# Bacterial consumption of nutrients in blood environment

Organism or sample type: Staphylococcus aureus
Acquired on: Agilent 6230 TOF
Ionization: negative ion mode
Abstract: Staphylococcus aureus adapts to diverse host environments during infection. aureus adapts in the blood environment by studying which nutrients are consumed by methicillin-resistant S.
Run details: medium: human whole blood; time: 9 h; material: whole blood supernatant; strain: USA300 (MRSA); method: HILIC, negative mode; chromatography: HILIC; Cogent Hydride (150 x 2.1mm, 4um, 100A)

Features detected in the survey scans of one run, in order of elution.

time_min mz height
3.99 197.959 1.7e4
3.99 352.911 1.5e4
3.99 336.914 1.1e4
3.99 918.544 8.8e3
3.99 374.881 7.8e3
4.00 364.164 2.0e4
4.00 391.184 1.3e4
4.00 195.933 1.1e4
4.00 236.923 8.9e3
4.00 267.117 8.6e3
4.00 164.835 7.9e3
4.02 328.186 2.2e4
4.02 327.177 1.1e4
4.02 366.158 8.8e3
4.02 209.020 8.3e3
4.02 904.542 8.2e3
4.02 365.159 6.7e3
4.04 160.841 2.4e4
4.04 852.569 2.3e4
4.04 198.927 1.7e4
4.04 843.546 1.6e4
4.04 824.544 1.4e4
4.04 164.956 1.3e4
4.04 814.515 9.9e3
4.04 351.058 7.2e3
4.04 405.224 7.0e3
4.04 910.524 6.7e3
4.04 147.970 6.6e3
4.05 420.132 8.5e3
4.05 587.232 6.6e3
4.07 336.920 1.4e4
4.07 369.108 7.2e3
4.07 976.507 6.0e3
4.09 293.911 2.1e4
4.09 382.087 1.2e4
4.09 111.865 1.1e4
4.09 1037.996 8.7e3
4.09 277.905 8.3e3
4.09 920.548 6.4e3
4.09 390.211 6.0e3
